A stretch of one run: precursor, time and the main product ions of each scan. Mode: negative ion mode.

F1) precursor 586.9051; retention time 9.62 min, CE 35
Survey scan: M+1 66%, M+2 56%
540.909 100
503.020 27
543.059 20
559.014 20
486.690 18
473.193 17
557.103 14
554.598 11
488.894 10
429.026 9
428.020 7
427.046 7
564.420 6
531.111 5
496.532 4
513.094 4
202.232 3
432.303 2

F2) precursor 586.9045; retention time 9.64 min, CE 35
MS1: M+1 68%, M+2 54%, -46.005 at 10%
540.714 100
457.049 33
543.632 16
273.058 15
542.320 14
531.172 12
428.980 12
513.077 11
287.101 11
472.880 9
484.786 9
558.917 9
290.225 8
443.041 5
541.353 5
337.068 3

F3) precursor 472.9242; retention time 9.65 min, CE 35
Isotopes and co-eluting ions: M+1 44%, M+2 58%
426.952 100

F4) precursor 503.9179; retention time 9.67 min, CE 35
388.956 100
390.019 32
274.988 31
273.007 28
388.008 26
386.979 23
274.115 18
276.094 5
158.978 3
458.985 1

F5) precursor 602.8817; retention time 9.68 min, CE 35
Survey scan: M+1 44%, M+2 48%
559.051 100
557.871 51
269.091 39
545.214 25
430.873 23
576.594 21
459.112 19
531.036 14
490.782 13
531.794 11
563.112 9
223.794 9
473.404 9
562.044 9
574.898 8
459.906 6
519.204 5
380.349 4
502.735 3
311.327 3
475.876 3
577.280 2
443.237 1

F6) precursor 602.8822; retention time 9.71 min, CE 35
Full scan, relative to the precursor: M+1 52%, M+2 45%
557.918 100
558.990 80
269.072 59
576.900 24
563.428 23
552.587 15
475.059 15
473.268 13
491.069 13
545.170 11
475.992 9
461.145 6
458.936 6
431.117 6
459.963 6
489.019 5
443.126 5
474.016 5
455.351 5
490.067 4
531.164 3
559.944 3
560.919 2
389.966 2

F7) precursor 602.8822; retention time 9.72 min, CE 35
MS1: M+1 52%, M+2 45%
557.003 100
458.944 92
552.637 31
515.343 29
572.956 28
558.096 25
529.737 25
518.288 21
486.260 20
489.830 17
575.894 16
519.984 13
474.034 11
175.125 10
580.799 9
488.873 8

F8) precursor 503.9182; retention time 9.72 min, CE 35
388.952 100
389.928 45
274.979 35
387.963 31
273.019 29
386.996 26
274.006 18
276.106 7
159.043 3
458.992 2

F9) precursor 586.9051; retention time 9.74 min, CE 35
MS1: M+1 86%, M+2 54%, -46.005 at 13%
560.036 100
542.021 91
544.003 75
541.218 62
388.916 54
577.748 30
472.994 28
430.434 28
442.986 27
487.121 18
578.359 10
174.852 7
560.640 4

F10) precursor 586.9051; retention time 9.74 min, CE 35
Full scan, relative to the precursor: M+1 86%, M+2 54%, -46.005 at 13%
459.022 100
542.872 63
474.898 36
560.756 23
174.889 19
541.794 17
443.067 10
543.604 7
487.204 6
460.291 4
444.077 4
544.950 4
534.050 4
473.047 3
562.010 3
502.258 2
580.011 2
390.095 2
414.998 1

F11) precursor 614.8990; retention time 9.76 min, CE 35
501.019 100
386.957 20
500.058 13
272.994 10
540.975 9
586.839 7
485.993 4
578.511 4
525.282 4
475.143 3
570.375 3
497.657 3
537.669 3
539.679 2
289.837 2
542.941 2
274.264 2
529.105 2
499.045 1
424.206 1
582.910 1

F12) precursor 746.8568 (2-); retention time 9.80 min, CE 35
632.838 100
631.949 34
518.885 30
516.876 23
630.864 22
517.955 17
402.874 8
502.988 6
404.997 5
404.002 5
273.086 3
288.982 2
1219.231 2
502.082 2
1219.918 2
500.999 1
386.890 1
274.042 1

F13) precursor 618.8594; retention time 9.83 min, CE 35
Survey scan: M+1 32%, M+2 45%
503.949 100
503.047 65
572.939 64
504.907 31
502.070 23
388.912 14
388.208 7
275.084 6
387.415 6
390.185 5
274.262 4
272.981 3
563.123 3
574.244 3
275.907 2
501.357 2
230.868 2
460.877 1

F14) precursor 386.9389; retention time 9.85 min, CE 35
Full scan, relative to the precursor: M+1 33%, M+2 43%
272.949 100

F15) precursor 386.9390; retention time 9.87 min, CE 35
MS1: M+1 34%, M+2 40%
272.948 100

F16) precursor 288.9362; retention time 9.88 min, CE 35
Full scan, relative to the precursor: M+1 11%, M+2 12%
174.906 100
244.902 26
158.964 10
130.970 2

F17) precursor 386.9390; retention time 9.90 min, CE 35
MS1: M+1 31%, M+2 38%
272.936 100

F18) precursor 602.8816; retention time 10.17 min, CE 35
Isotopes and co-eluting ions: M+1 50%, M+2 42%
556.809 100
575.014 5
529.118 4
535.103 3
443.140 3
557.867 3
558.770 3
473.065 3
529.861 2
489.125 2
546.852 2
444.059 2
575.880 1
500.122 1
273.153 1
288.885 1
175.039 1

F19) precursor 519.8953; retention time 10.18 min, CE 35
405.988 100
404.894 68
403.925 61
474.885 32
457.877 10
289.001 8
289.945 7
403.052 7
429.828 6
445.956 5
389.931 4
274.267 4
291.066 4
275.211 3
276.031 2
273.076 2
292.008 1
476.199 1
229.970 1

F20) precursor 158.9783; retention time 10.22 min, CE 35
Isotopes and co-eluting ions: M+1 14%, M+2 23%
114.877 100
130.955 6

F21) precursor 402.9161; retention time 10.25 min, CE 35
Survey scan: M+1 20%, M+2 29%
291.026 100
288.972 99
289.959 45
275.090 6
386.957 3
274.053 2
174.932 1

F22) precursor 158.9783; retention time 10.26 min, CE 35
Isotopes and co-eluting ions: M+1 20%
114.875 100
130.961 6

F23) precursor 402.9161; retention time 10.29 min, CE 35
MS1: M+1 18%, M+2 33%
291.050 100
288.981 89
289.987 24
275.049 9
386.947 3
359.058 2
360.893 1
273.108 1

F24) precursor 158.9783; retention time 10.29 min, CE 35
114.980 100
130.984 6

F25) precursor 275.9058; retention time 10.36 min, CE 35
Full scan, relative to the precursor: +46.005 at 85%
231.897 100
160.996 20
159.992 16
229.008 15
159.054 7
187.913 5
162.040 4
229.989 4
257.943 2
246.901 2
245.233 2
145.015 2
248.193 2
225.111 2
155.840 2
116.938 2
227.153 1
201.968 1
115.900 1
115.064 1
183.070 1

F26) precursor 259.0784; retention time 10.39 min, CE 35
213.032 100
231.040 17
195.958 5
145.101 3
214.024 2
215.016 2
175.014 2
241.192 1

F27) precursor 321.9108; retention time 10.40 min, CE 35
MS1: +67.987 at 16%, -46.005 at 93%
276.024 100
277.917 42
191.966 19
175.026 14
175.907 12
304.305 7
227.953 3
307.908 2
231.941 2
274.862 1

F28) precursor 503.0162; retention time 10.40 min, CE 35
288.883 100
388.972 12
457.097 8
174.969 6
274.978 6
456.421 6
485.240 5
387.163 5
273.016 5
459.101 4
273.991 3
484.289 3
280.886 2
167.030 2
341.117 2
419.012 2
428.907 1
393.205 1
414.966 1
479.323 1
387.882 1
214.045 1

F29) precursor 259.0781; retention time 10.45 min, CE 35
213.063 100
231.030 18
175.005 5
196.051 5
214.831 3
139.924 2
145.046 2
214.070 1

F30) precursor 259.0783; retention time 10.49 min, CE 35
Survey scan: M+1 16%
213.061 100
174.998 29
231.001 21
196.004 4
145.087 3
241.113 3
140.028 2
190.908 2
215.020 1

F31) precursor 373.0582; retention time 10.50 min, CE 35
289.052 100
158.955 44
327.148 20
304.935 17
259.021 15
354.798 4
357.063 3
367.084 3
114.906 3
341.161 2
329.081 2
205.051 1
361.227 1

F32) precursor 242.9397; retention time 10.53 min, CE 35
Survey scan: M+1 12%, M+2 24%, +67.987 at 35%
158.883 100
174.947 7

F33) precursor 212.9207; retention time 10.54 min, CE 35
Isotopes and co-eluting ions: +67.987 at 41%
128.859 100
145.062 2
161.001 1

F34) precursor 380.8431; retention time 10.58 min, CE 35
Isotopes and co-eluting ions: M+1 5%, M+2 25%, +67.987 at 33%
296.685 100
128.910 6
212.781 6

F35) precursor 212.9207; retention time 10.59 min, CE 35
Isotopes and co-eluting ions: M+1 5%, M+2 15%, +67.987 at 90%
128.832 100

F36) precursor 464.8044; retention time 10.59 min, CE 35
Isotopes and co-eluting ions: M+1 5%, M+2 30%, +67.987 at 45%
380.676 100
296.745 22
212.911 1

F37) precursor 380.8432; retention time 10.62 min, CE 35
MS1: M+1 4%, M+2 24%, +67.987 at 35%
296.675 100
212.801 6
128.918 5

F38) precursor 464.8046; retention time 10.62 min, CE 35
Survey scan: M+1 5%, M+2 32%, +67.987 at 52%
296.765 100
212.989 4
363.033 2

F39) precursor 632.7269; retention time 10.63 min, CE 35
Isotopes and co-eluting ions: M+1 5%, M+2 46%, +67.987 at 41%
548.469 100
464.453 64
296.730 5
465.180 1

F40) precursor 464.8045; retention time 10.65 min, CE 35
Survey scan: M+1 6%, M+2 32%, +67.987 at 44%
380.669 100
296.799 25

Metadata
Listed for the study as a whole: Petroselinum crispum, blank sample
Instrument: LTQ-FT (Thermo Fisher Scientific)
Sample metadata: cultivar: Paramount; organism: Petroselinum crispum; treatment: cultivation shelf grown, 34S labeled
Title: LC-MS analysis of parsley
